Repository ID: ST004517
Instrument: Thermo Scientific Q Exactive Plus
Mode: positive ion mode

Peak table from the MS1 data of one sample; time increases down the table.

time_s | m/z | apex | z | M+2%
47 | 217.155 | 1.2e6 | - | -
47 | 256.102 | 1.2e6 | - | -
47 | 160.073 | 1.1e6 | - | -
47 | 295.113 | 8.9e5 | - | -
47 | 131.034 | 8.7e5 | - | -
47 | 343.124 | 8.7e5 | - | -
47 | 418.154 | 8.1e5 | - | -
47 | 143.050 | 6.7e5 | - | -
47 | 497.147 | 6.4e5 | - | -
47 | 306.118 | 6.2e5 | - | -
47 | 301.139 | 5.6e5 | - | -
48 | 85.028 | 4.5e6 | - | -
48 | 233.006 | 4.3e6 | - | -
48 | 192.086 | 3.6e6 | - | -
48 | 192.055 | 3.4e6 | - | -
48 | 180.086 | 3.2e6 | - | -
48 | 145.049 | 3.0e6 | - | -
48 | 301.150 | 2.8e6 | - | -
48 | 88.076 | 2.7e6 | - | -
48 | 264.119 | 2.6e6 | - | -
48 | 221.113 | 2.4e6 | - | -
48 | 208.610 | 2.2e6 | - | -
48 | 543.131 | 2.2e6 | - | -
48 | 326.108 | 2.1e6 | - | -
48 | 187.071 | 2.0e6 | - | -
48 | 249.037 | 2.0e6 | - | -
48 | 236.113 | 1.9e6 | - | -
48 | 282.118 | 1.9e6 | - | -
48 | 248.124 | 1.8e6 | - | -
48 | 217.032 | 1.5e6 | - | -
48 | 271.128 | 1.3e6 | - | -
48 | 234.097 | 1.3e6 | - | -
48 | 111.055 | 1.2e6 | - | -
48 | 705.184 | 1.1e6 | - | -
48 | 218.113 | 1.1e6 | - | -
48 | 814.280 | 7.3e5 | - | -
48 | 216.086 | 5.6e5 | - | -
48 | 97.028 | 3.5e6 | - | -
48 | 127.039 | 3.0e6 | - | -
48 | 161.128 | 3.0e6 | - | -
48 | 175.595 | 2.6e6 | - | -
48 | 190.118 | 2.4e6 | - | -
48 | 325.113 | 2.4e6 | - | -
48 | 360.149 | 1.8e6 | - | -
48 | 406.131 | 1.7e6 | - | -
48 | 513.121 | 1.6e6 | - | -
48 | 199.605 | 1.5e6 | - | -
48 | 202.071 | 1.5e6 | - | -
48 | 652.228 | 1.4e6 | - | -
48 | 292.113 | 9.7e5 | - | -
48 | 264.108 | 9.7e5 | - | -
48 | 448.166 | 9.6e5 | - | -
48 | 212.076 | 8.9e5 | - | -
48 | 527.157 | 7.8e5 | - | -
49 | 255.145 | 4.0e6 | - | -
49 | 219.097 | 3.8e6 | - | -
49 | 292.102 | 3.5e6 | - | -
49 | 199.084 | 3.1e6 | - | -
49 | 236.043 | 3.0e6 | - | -
49 | 325.160 | 2.3e6 | - | -
49 | 531.202 | 2.2e6 | - | -
49 | 191.102 | 2.0e6 | - | -
49 | 263.087 | 1.7e6 | - | -
49 | 98.060 | 1.7e6 | - | -
49 | 492.192 | 8.2e5 | - | -
49 | 288.107 | 7.4e5 | - | -
50 | 256.081 | 3.8e6 | - | -
50 | 190.107 | 3.8e6 | - | -
50 | 126.055 | 3.3e6 | - | -
50 | 236.149 | 3.3e6 | - | -
50 | 228.098 | 2.8e6 | - | -
50 | 345.176 | 2.6e6 | - | -
50 | 96.044 | 2.6e6 | - | -
50 | 201.087 | 2.6e6 | - | -
50 | 140.070 | 1.8e6 | - | -
50 | 351.068 | 1.6e6 | - | -
50 | 330.139 | 1.6e6 | - | -
50 | 363.068 | 1.5e6 | - | -
50 | 202.107 | 1.1e6 | - | -
50 | 109.028 | 1.1e6 | - | -
50 | 206.102 | 4.6e6 | - | -
50 | 277.176 | 4.3e6 | - | -
50 | 190.071 | 4.1e6 | - | -
50 | 218.102 | 4.0e6 | - | -
50 | 216.098 | 3.9e6 | - | -
50 | 95.060 | 3.9e6 | - | -
50 | 153.060 | 3.9e6 | - | -
50 | 188.091 | 3.7e6 | - | -
50 | 321.129 | 3.6e6 | - | -
50 | 286.139 | 3.3e6 | - | -
50 | 375.223 | 3.3e6 | - | -
50 | 163.071 | 3.0e6 | - | -
50 | 268.104 | 2.9e6 | - | -
50 | 259.129 | 2.9e6 | - | -
50 | 254.088 | 2.9e6 | - | -
50 | 248.113 | 2.8e6 | - | -
50 | 158.092 | 2.8e6 | - | -
50 | 205.118 | 2.8e6 | - | -
50 | 307.149 | 2.7e6 | - | -
50 | 258.108 | 2.7e6 | - | -
50 | 320.145 | 2.7e6 | - | -
50 | 305.134 | 2.5e6 | - | -
50 | 302.134 | 2.5e6 | - | -
50 | 158.081 | 2.5e6 | - | -
50 | 361.171 | 2.4e6 | - | -
50 | 274.103 | 2.3e6 | - | -
50 | 277.139 | 2.3e6 | - | -
50 | 119.083 | 2.3e6 | - | -
50 | 232.129 | 2.2e6 | - | -
50 | 296.098 | 2.0e6 | - | -
50 | 266.150 | 2.0e6 | - | -
50 | 272.124 | 2.0e6 | - | -
50 | 214.082 | 1.9e6 | - | -
50 | 291.155 | 1.8e6 | - | -
50 | 194.048 | 1.7e6 | - | -
50 | 227.139 | 1.7e6 | - | -
50 | 201.123 | 1.7e6 | - | -
50 | 231.170 | 1.7e6 | - | -
50 | 81.045 | 1.7e6 | - | -
50 | 220.118 | 1.6e6 | - | -
50 | 379.170 | 1.6e6 | - | -
50 | 276.155 | 1.5e6 | - | -
50 | 342.139 | 1.5e6 | - | -
50 | 199.107 | 1.5e6 | - | -
50 | 261.108 | 1.5e6 | - | -
50 | 288.119 | 1.4e6 | - | -
50 | 278.123 | 1.4e6 | - | -
50 | 102.091 | 1.4e6 | - | -
50 | 242.113 | 1.4e6 | - | -
50 | 256.092 | 1.4e6 | - | -
50 | 365.155 | 1.3e6 | - | -
50 | 274.139 | 1.3e6 | - | -
50 | 224.128 | 1.2e6 | - | -
50 | 232.118 | 1.1e6 | - | -
50 | 99.044 | 1.1e6 | - | -
50 | 295.102 | 1.1e6 | - | -
50 | 263.124 | 1.1e6 | - | -
50 | 193.089 | 9.6e5 | - | -
50 | 351.175 | 9.3e5 | - | -
50 | 314.108 | 8.3e5 | - | -
50 | 272.113 | 8.3e5 | - | -
50 | 170.081 | 8.2e5 | - | -
50 | 285.144 | 8.1e5 | - | -
51 | 261.144 | 3.8e6 | - | -
51 | 289.139 | 3.8e6 | - | -
51 | 294.154 | 3.7e6 | - | -
51 | 215.103 | 3.5e6 | - | -
51 | 91.054 | 2.9e6 | - | -
51 | 304.150 | 2.7e6 | - | -
51 | 294.118 | 2.6e6 | - | -
51 | 334.160 | 2.4e6 | - | -
51 | 318.129 | 2.2e6 | - | -
51 | 290.134 | 2.0e6 | - | -
51 | 129.102 | 1.7e6 | - | -
51 | 142.086 | 1.7e6 | - | -
51 | 275.123 | 1.5e6 | - | -
51 | 350.171 | 1.4e6 | - | -
51 | 262.038 | 1.2e6 | - | -
51 | 115.039 | 8.4e5 | - | -
51 | 111.044 | 7.4e5 | - | -
51 | 129.054 | 5.5e5 | - | -
51 | 97.424 | 5.4e5 | - | -
52 | 139.531 | 6.8e5 | - | -
53 | 132.096 | 1.8e6 | - | -
54 | 279.134 | 3.5e6 | - | -
54 | 353.191 | 2.3e6 | - | -
54 | 175.002 | 1.2e6 | - | -
54 | 182.045 | 1.2e6 | - | -
54 | 110.009 | 9.4e5 | - | -
54 | 335.181 | 9.0e5 | - | -
54 | 128.019 | 7.7e5 | - | -
54 | 238.119 | 7.7e5 | - | -
54 | 196.154 | 6.1e5 | - | -
54 | 83.536 | 5.4e5 | - | -
55 | 151.096 | 3.2e6 | - | -
55 | 203.031 | 2.9e6 | - | -
55 | 242.042 | 2.9e6 | - | -
55 | 217.155 | 2.3e6 | 1 | -
55 | 189.052 | 1.7e6 | - | -
55 | 90.526 | 1.5e6 | - | -
55 | 282.191 | 1.5e6 | - | -
55 | 296.170 | 1.5e6 | - | -
55 | 187.057 | 1.4e6 | - | -
55 | 293.116 | 1.3e6 | - | -
55 | 264.144 | 1.3e6 | - | -
55 | 168.123 | 1.0e6 | - | -
55 | 173.165 | 9.0e5 | - | -
55 | 173.078 | 8.2e5 | - | -
55 | 268.140 | 7.5e5 | - | -
55 | 247.111 | 6.9e5 | - | -
55 | 123.040 | 6.6e5 | - | -
55 | 456.207 | 6.4e5 | - | -
55 | 330.166 | 5.9e5 | - | -
55 | 281.149 | 5.8e5 | - | -
55 | 87.093 | 5.7e5 | - | -
56 | 127.050 | 4.4e6 | 1 | -
56 | 279.101 | 1.7e6 | - | -
56 | 182.102 | 1.4e6 | - | -
56 | 165.076 | 1.2e6 | - | -
56 | 94.045 | 1.1e6 | - | -
